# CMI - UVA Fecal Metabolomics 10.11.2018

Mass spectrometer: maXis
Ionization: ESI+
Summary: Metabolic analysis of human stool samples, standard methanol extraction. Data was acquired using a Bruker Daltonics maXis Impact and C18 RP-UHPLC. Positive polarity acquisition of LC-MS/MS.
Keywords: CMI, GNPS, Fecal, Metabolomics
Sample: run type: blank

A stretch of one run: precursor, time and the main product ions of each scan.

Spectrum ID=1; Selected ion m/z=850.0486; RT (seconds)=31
mz abundance
808.001 999
809.000 196
245.940 123
247.935 91
850.044 88
675.979 82
153.987 63
246.922 57
183.955 47
317.930 41
248.918 40
676.991 40
810.009 38
563.980 36
END

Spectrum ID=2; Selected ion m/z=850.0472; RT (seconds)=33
mz abundance
808.000 999
245.937 153
809.001 130
850.042 79
675.977 71
810.018 64
228.910 54
299.927 52
212.916 47
543.960 45
227.931 44
339.940 43
676.983 41
236.961 40
END

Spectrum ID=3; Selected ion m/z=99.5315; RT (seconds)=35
mz abundance
88.021 999
97.028 787
END

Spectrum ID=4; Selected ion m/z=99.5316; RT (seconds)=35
mz abundance
88.024 999
79.020 469
END

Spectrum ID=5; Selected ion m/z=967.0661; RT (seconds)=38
mz abundance
922.009 999
789.988 223
923.006 180
185.951 113
259.937 113
229.924 100
265.946 79
250.912 75
256.978 71
299.066 65
271.995 61
199.956 60
556.853 57
563.970 57
END

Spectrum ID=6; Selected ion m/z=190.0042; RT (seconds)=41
mz abundance
84.960 999
163.030 170
100.951 132
130.966 111
182.945 111
100.967 108
102.972 100
130.080 100
165.010 100
129.057 97
116.972 92
118.941 81
133.927 81
170.959 78
END

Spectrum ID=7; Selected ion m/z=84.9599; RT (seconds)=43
mz abundance
84.961 999
84.082 288
84.042 140
85.074 79
END

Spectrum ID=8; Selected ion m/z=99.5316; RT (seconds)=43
mz abundance
97.029 999
76.005 634
90.948 536
83.012 317
END

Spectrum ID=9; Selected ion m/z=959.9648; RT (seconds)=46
mz abundance
957.994 999
227.933 255
922.026 229
245.946 195
250.911 184
825.972 176
672.745 165
745.656 158
713.965 150
344.978 143
251.951 139
287.917 135
915.956 124
327.920 120
END

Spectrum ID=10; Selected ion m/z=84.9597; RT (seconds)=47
mz abundance
84.960 999
84.081 182
84.045 89
85.082 73
84.001 47
END

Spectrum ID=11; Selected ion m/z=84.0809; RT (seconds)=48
mz abundance
84.045 999
83.058 112
84.080 73
END

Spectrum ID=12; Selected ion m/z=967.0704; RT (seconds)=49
mz abundance
922.008 999
923.015 386
247.928 122
789.994 58
924.058 57
321.935 55
212.913 55
444.730 53
677.961 49
650.767 47
424.729 46
565.959 46
548.927 45
153.009 43
END

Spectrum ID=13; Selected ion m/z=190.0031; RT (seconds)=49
mz abundance
84.960 999
162.970 210
125.988 120
120.983 85
143.998 82
155.108 74
134.095 71
129.047 65
144.962 62
173.111 62
146.996 60
150.015 60
162.010 56
160.975 54
END

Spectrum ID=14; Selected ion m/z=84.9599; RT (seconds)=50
mz abundance
84.960 999
84.043 254
84.081 60
END

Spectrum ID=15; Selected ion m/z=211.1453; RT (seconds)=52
mz abundance
211.144 999
97.069 144
193.012 136
145.019 128
193.951 128
154.077 125
193.081 105
86.965 102
186.025 97
114.955 94
114.092 89
116.966 89
196.964 89
183.143 86
END

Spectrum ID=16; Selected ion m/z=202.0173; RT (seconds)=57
mz abundance
159.969 999
141.960 602
118.946 389
136.955 374
84.959 362
99.048 193
113.022 185
141.092 181
150.991 173
96.974 165
136.932 165
97.970 161
99.948 157
133.979 153
END

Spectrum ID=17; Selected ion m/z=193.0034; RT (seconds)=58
mz abundance
183.021 999
193.003 913
84.959 767
174.990 728
128.986 453
148.979 410
146.998 378
165.006 368
100.993 285
132.105 246
184.022 210
88.954 200
79.020 168
175.030 168
END

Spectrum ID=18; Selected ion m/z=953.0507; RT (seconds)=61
mz abundance
922.006 999
565.772 193
229.921 177
923.022 174
226.925 142
212.920 136
314.845 133
307.058 117
608.354 112
571.791 109
612.802 106
921.925 106
170.943 103
342.783 103
END

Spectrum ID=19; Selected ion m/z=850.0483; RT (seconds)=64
mz abundance
808.001 999
809.000 119
245.937 106
227.928 83
675.983 67
248.919 64
451.954 52
319.936 47
543.954 45
212.915 44
228.913 43
359.944 42
411.927 39
563.964 39
END

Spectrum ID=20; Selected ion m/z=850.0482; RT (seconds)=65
mz abundance
808.000 999
245.938 166
809.003 125
175.992 85
675.979 79
165.944 76
543.968 66
359.945 62
850.052 61
694.001 58
243.950 55
246.925 52
228.910 48
248.917 47
END

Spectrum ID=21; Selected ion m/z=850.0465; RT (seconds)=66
mz abundance
808.000 999
675.985 152
245.938 143
809.003 104
850.047 69
247.932 67
175.987 65
236.959 62
228.910 51
319.935 51
451.955 50
695.992 40
234.970 39
243.945 38
END

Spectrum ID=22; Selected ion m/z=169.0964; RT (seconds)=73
mz abundance
169.096 999
126.998 266
154.099 228
109.078 215
151.033 177
109.102 164
98.100 156
127.033 156
126.056 143
95.046 139
111.082 135
151.094 131
88.931 126
81.070 122
END

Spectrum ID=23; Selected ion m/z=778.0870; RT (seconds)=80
mz abundance
693.993 999
737.066 154
429.961 131
278.951 124
243.943 121
656.961 121
223.935 114
245.940 112
484.702 112
694.990 112
234.959 107
550.875 104
736.031 102
242.801 99
END

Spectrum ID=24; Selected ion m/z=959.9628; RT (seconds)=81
mz abundance
957.983 999
921.993 230
959.957 214
149.951 197
229.923 177
645.874 173
350.777 169
154.999 164
245.934 160
677.971 160
321.059 156
365.998 156
555.708 148
342.992 144
END

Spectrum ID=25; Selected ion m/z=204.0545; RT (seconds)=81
mz abundance
84.959 999
163.029 247
181.041 192
75.010 164
119.003 114
144.049 111
100.937 108
199.964 108
179.025 106
115.038 103
131.951 103
178.027 101
138.950 98
165.002 98
END

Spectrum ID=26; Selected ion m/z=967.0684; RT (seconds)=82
mz abundance
922.010 999
923.011 226
789.998 175
247.935 143
924.018 118
677.976 105
657.976 99
229.925 92
248.918 75
319.067 72
251.957 70
293.934 63
80.948 60
206.003 59
END

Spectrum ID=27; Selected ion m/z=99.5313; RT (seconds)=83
mz abundance
97.028 999
79.018 804
83.086 432
97.990 372
98.028 347
74.977 254
END

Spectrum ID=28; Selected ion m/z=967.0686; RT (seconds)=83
mz abundance
922.009 999
923.011 315
228.908 107
229.923 105
299.930 97
789.980 88
247.933 75
565.950 68
458.971 64
453.947 57
340.928 49
565.981 49
321.923 47
254.891 46
END

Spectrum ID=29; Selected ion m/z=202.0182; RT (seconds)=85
mz abundance
84.958 999
159.970 479
136.956 417
113.961 402
118.941 333
138.956 256
143.002 241
141.959 203
102.054 184
102.967 176
144.001 176
161.019 145
169.087 145
181.016 145
END

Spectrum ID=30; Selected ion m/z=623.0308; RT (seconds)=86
mz abundance
623.037 999
245.940 594
393.969 471
247.935 451
540.006 425
243.943 362
246.917 281
455.986 234
558.018 229
477.991 226
415.970 204
226.917 201
228.910 190
227.925 189
END

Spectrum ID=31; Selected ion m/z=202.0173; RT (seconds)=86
mz abundance
159.972 999
118.943 795
131.974 324
161.020 244
148.977 240
84.960 213
136.947 213
113.964 182
167.108 169
118.963 164
143.040 155
114.957 151
139.981 151
179.001 146
END

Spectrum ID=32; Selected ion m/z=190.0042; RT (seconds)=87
mz abundance
84.960 999
125.987 323
143.993 284
88.952 151
148.974 142
162.974 129
161.976 107
151.028 92
100.996 81
164.062 78
80.992 76
131.968 76
118.091 70
132.960 68
END

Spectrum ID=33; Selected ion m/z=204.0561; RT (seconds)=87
mz abundance
84.959 999
161.015 221
181.048 202
102.970 197
181.124 175
136.951 151
142.962 151
115.006 126
99.079 112
106.945 109
174.009 107
177.012 105
163.115 100
115.020 97
END

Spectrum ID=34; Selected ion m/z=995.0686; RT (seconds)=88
mz abundance
922.014 999
923.011 317
677.987 154
248.916 151
789.986 136
247.928 97
350.000 79
969.116 77
108.043 76
436.931 71
299.928 70
227.925 68
506.739 68
238.959 63
END

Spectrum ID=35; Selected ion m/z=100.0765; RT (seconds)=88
mz abundance
100.075 999
88.025 103
END

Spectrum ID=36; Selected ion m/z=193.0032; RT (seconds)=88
mz abundance
193.005 999
165.010 539
174.996 341
135.045 276
84.959 207
176.055 203
164.029 193
102.971 189
133.103 189
163.124 184
102.948 170
147.002 170
149.017 170
169.950 170
END

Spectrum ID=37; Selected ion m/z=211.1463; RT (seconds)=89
mz abundance
211.146 999
125.073 258
125.989 166
151.012 166
182.985 156
84.959 153
183.156 153
153.062 150
160.907 150
147.008 136
152.068 126
99.002 122
152.007 122
184.035 122
END

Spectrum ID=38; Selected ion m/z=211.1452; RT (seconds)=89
mz abundance
211.145 999
99.003 168
119.008 157
84.959 152
146.930 124
109.107 110
172.992 108
125.975 105
169.070 99
132.903 94
143.997 94
193.149 94
133.102 88
108.951 83
END

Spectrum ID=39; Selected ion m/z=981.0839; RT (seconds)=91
mz abundance
921.994 999
276.308 206
923.009 193
101.030 169
228.915 148
229.963 136
324.923 136
548.958 132
352.886 119
937.903 119
389.949 115
667.179 115
734.701 111
198.957 107
END

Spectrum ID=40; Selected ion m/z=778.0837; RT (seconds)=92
mz abundance
693.992 999
736.037 290
225.934 187
215.977 146
561.969 146
521.976 140
227.933 131
260.937 131
279.014 115
360.004 115
595.845 115
182.966 112
429.948 109
736.086 109
END

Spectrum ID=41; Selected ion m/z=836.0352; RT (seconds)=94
mz abundance
836.032 999
807.994 487
374.941 190
527.812 172
239.097 147
809.023 143
284.997 136
528.983 132
651.021 132
134.987 129
225.930 129
666.850 129
174.014 125
175.987 125
END

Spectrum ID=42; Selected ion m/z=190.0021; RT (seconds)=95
mz abundance
84.960 999
125.984 211
102.973 119
152.950 104
162.011 98
162.968 82
86.995 71
86.096 70
106.980 67
125.008 62
88.952 61
166.985 61
173.119 58
162.103 55
END

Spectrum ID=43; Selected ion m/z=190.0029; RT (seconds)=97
mz abundance
84.958 999
181.040 659
130.090 507
125.988 416
143.999 330
162.965 277
171.065 210
88.954 201
102.970 172
180.981 163
167.033 148
152.953 129
161.000 124
111.120 120
END

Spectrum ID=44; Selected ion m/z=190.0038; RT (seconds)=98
mz abundance
84.960 999
143.997 367
102.970 161
163.028 145
134.974 136
152.958 134
131.932 122
125.987 106
162.008 95
171.136 93
132.907 91
163.116 86
182.997 82
118.085 77
END

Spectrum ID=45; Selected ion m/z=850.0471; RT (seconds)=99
mz abundance
808.005 999
809.001 252
675.977 120
850.056 89
248.918 83
523.949 75
212.917 69
243.940 69
583.970 63
245.936 58
810.017 55
228.916 50
489.968 49
543.951 48
END

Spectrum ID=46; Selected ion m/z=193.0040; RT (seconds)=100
mz abundance
84.959 999
193.005 381
165.007 297
128.985 197
174.989 187
164.986 155
147.007 137
85.031 130
136.958 117
150.015 105
146.025 102
176.938 102
125.000 95
129.984 95
END

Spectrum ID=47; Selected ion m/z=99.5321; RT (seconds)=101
mz abundance
97.025 999
88.024 493
79.018 410
90.950 315
96.010 315
END

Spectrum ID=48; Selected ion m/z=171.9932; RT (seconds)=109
mz abundance
84.960 999
102.970 480
125.986 386
111.081 289
120.982 149
109.092 143
113.065 125
116.995 125
143.125 121
137.986 112
155.111 112
129.066 106
149.940 106
93.070 100
END

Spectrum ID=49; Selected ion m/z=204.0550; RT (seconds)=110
mz abundance
84.960 999
145.020 191
174.010 187
177.047 162
125.987 122
144.000 111
181.040 111
141.118 107
79.055 92
91.944 92
195.001 88
140.017 86
115.963 84
163.031 84
END

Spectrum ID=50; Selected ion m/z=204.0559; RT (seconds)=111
mz abundance
84.960 999
163.029 216
121.014 101
184.016 101
163.116 92
168.013 92
196.016 90
145.017 85
103.974 83
90.949 76
161.104 76
137.961 75
122.942 73
134.992 71
END

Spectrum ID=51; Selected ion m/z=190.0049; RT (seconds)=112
mz abundance
84.960 999
162.973 145
162.010 138
144.966 83
145.014 83
120.981 79
130.967 79
150.996 79
163.024 79
110.977 73
130.082 71
143.055 71
102.969 69
125.986 69
END

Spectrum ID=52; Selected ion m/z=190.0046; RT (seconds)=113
mz abundance
84.959 999
163.030 352
102.974 299
106.950 182
145.013 160
125.981 157
129.057 138
150.024 132
130.095 119
139.986 110
132.961 107
101.024 104
148.975 104
136.951 91
END

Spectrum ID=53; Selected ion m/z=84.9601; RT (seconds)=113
mz abundance
84.960 999
84.043 188
84.081 172
85.063 65
END

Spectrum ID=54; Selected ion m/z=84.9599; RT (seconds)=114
mz abundance
84.959 999
84.079 153
84.046 137
85.086 110
END

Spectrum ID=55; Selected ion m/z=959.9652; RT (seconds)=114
mz abundance
957.996 999
321.931 230
922.028 222
227.931 199
299.931 187
416.926 176
185.947 172
530.851 168
468.052 160
825.967 160
374.993 148
248.910 144
341.938 144
371.241 144
END

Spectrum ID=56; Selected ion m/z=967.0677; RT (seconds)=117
mz abundance
922.014 999
923.006 167
248.918 140
265.939 107
341.934 96
433.951 90
321.934 86
924.026 86
247.932 81
229.923 68
227.932 67
218.271 65
302.844 51
789.972 51
END

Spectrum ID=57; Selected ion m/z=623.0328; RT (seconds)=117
mz abundance
623.035 999
245.938 683
248.918 435
212.917 413
228.913 380
210.919 360
247.933 343
331.956 334
227.932 327
475.993 320
477.995 316
246.923 290
125.992 265
540.011 261
END

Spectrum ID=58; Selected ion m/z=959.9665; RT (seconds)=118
mz abundance
957.993 999
922.000 219
259.932 174
716.790 168
338.090 139
249.935 115
628.973 112
252.939 110
543.828 107
164.984 104
565.972 102
723.813 102
817.942 102
863.663 99
END

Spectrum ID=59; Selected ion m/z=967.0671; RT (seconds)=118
mz abundance
922.006 999
923.016 222
789.980 106
229.924 94
247.935 67
321.935 64
565.962 61
297.933 54
309.984 51
736.858 49
677.961 47
514.983 44
471.964 43
519.491 43
END

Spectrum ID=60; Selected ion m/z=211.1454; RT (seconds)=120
mz abundance
211.143 999
84.957 240
151.005 148
86.058 113
160.028 106
195.126 106
86.968 102
139.133 95
167.975 95
142.917 92
112.944 90
108.986 86
114.089 81
152.977 76
END

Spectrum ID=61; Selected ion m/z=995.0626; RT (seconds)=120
mz abundance
922.013 999
923.020 345
247.939 140
924.005 131
321.935 77
677.964 62
229.923 57
431.958 57
452.954 55
300.969 52
453.949 52
197.005 51
780.184 51
238.961 50
END

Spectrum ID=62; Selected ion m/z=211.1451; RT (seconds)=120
mz abundance
211.148 999
121.100 146
109.102 141
147.949 121
149.016 111
164.984 111
100.942 106
114.093 103
151.077 103
95.086 96
108.990 96
195.090 96
84.961 93
105.069 83
END

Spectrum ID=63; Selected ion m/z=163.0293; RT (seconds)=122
mz abundance
84.960 999
102.968 123
163.030 95
118.944 78
127.093 57
132.013 45
145.017 42
85.984 40
143.022 39
102.091 37
114.024 37
124.015 37
146.995 37
129.097 36
END

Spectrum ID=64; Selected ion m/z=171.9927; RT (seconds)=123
mz abundance
84.961 999
143.995 367
109.102 204
95.085 122
131.069 119
153.042 119
165.102 108
165.978 106
162.011 100
111.080 92
123.950 90
94.938 87
119.084 79
126.950 79
END

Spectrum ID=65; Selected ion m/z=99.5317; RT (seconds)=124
mz abundance
97.029 999
85.025 381
96.011 318
END

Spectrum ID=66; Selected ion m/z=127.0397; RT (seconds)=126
mz abundance
84.961 999
127.042 610
109.027 201
120.983 144
99.046 97
80.048 83
108.914 36
END

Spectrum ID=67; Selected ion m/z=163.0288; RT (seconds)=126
mz abundance
84.961 999
102.969 130
137.058 79
145.963 77
92.031 75
110.029 73
144.959 72
102.016 65
120.981 63
105.017 61
125.989 53
129.899 51
96.016 50
116.972 50
END

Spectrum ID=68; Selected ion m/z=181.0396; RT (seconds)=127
mz abundance
141.961 999
84.959 683
159.970 663
113.966 608
163.031 407
102.971 276
145.019 269
136.957 257
99.005 233
131.965 217
155.058 205
83.977 197
90.942 197
139.968 190
END

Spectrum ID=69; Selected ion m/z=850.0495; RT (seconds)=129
mz abundance
808.000 999
675.976 141
809.004 119
245.935 110
850.048 92
228.908 52
246.919 50
175.987 42
185.949 41
227.926 41
563.968 39
153.993 38
809.977 35
635.967 30
END

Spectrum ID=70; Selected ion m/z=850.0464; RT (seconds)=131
mz abundance
808.003 999
675.984 150
809.021 134
563.963 96
655.974 81
319.937 80
676.980 75
693.995 53
246.920 52
248.916 52
543.964 51
227.928 48
155.981 47
225.935 46
END

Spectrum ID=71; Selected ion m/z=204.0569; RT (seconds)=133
mz abundance
84.959 999
163.026 153
145.015 148
163.935 107
102.970 79
113.014 75
119.002 70
140.988 60
136.956 57
158.050 57
143.000 54
181.953 53
162.008 51
181.030 51
END

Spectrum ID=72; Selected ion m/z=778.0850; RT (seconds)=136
mz abundance
693.992 999
225.934 310
736.054 257
429.943 194
585.898 180
630.071 162
561.893 153
223.930 149
285.026 144
636.704 144
327.979 140
412.817 135
519.969 135
132.998 130
END

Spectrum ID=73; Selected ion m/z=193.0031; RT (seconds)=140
mz abundance
193.003 999
183.016 403
84.961 391
128.984 333
137.017 321
189.022 315
175.039 257
135.041 251
93.071 245
180.056 245
100.984 234
144.957 210
174.147 210
107.041 199
END

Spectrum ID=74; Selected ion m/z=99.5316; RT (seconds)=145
mz abundance
88.024 999
97.030 579
79.019 416
80.992 211
END

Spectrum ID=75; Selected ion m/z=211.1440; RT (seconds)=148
mz abundance
211.147 999
84.962 336
152.035 180
183.020 180
195.127 153
86.095 146
152.989 146
135.003 143
194.923 143
150.998 136
90.905 109
132.961 109
183.156 102
80.944 88
END

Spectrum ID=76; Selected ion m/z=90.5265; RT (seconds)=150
mz abundance
79.016 999
88.024 923
77.997 434
87.006 380
END

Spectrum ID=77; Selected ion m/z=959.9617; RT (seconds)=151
mz abundance
957.994 999
922.013 451
247.936 402
271.029 221
320.953 186
617.704 181
944.986 159
487.808 155
175.990 150
358.886 146
225.926 141
588.643 141
717.636 137
753.687 137
END

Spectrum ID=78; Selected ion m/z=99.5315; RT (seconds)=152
mz abundance
88.027 999
96.010 510
88.004 500
87.004 437
80.991 416
97.028 364
END

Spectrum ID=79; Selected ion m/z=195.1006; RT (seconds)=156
mz abundance
195.105 999
135.044 731
166.988 245
186.939 180
169.128 161
135.092 153
148.006 153
140.965 149
89.058 145
123.044 145
151.092 145
180.113 142
106.992 134
172.054 134
END

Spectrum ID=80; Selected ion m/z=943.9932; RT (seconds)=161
mz abundance
943.997 999
538.829 154
404.041 111
498.954 95
560.793 91
615.160 91
326.949 86
303.245 84
224.931 82
762.601 79
305.250 75
506.914 75
704.712 75
411.924 73
END

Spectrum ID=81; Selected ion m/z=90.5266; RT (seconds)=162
mz abundance
88.023 999
79.019 317
86.518 179
76.517 168
87.003 160
87.390 61
END

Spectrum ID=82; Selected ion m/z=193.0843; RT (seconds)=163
mz abundance
193.086 999
183.015 273
107.050 263
118.075 252
140.000 242
138.061 200
176.057 189
84.958 184
135.049 179
148.075 179
122.084 168
163.065 168
147.000 163
175.030 163
END

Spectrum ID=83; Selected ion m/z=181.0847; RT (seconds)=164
mz abundance
181.087 999
159.972 471
123.043 425
123.084 367
113.962 352
137.059 225
141.962 222
153.136 210
160.112 176
115.079 167
170.967 146
100.993 125
152.062 125
157.976 125
END

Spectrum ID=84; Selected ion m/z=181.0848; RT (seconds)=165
mz abundance
181.084 999
123.041 440
102.015 164
163.077 164
133.032 153
131.973 145
135.094 134
152.976 127
159.975 127
134.909 120
157.975 120
108.079 113
148.062 113
121.061 105
END

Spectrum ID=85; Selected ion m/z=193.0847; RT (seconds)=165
mz abundance
193.084 999
84.959 186
135.045 158
97.065 146
141.981 132
100.992 121
159.119 115
174.147 113
122.025 107
99.045 104
137.034 98
80.951 96
107.950 93
108.912 93
END

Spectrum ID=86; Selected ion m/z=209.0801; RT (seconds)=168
mz abundance
209.080 999
99.006 151
121.092 112
168.051 112
206.029 92
136.039 85
75.029 82
117.072 78
187.085 78
107.066 76
137.056 73
132.083 66
84.957 53
86.096 41
END

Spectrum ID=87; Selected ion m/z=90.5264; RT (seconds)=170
mz abundance
88.024 999
79.014 169
85.023 127
END

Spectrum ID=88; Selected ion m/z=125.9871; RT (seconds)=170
mz abundance
84.960 999
102.968 258
111.040 133
79.054 130
107.061 110
99.002 89
110.977 77
END

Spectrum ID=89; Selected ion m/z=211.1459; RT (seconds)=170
mz abundance
211.147 999
126.999 252
99.001 201
181.058 156
192.101 150
86.096 144
137.054 144
95.053 129
205.041 120
115.094 117
108.907 114
116.065 108
171.028 105
133.063 99
END

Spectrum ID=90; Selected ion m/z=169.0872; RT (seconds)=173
mz abundance
109.063 999
169.088 867
127.073 489
111.040 255
99.003 233
150.059 216
114.062 189
111.081 176
146.072 154
108.044 150
123.119 145
112.049 141
85.065 132
148.023 128
END

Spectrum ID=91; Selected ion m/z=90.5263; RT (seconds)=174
mz abundance
88.024 999
79.018 609
85.022 354
88.107 165
87.005 140
86.017 47
END
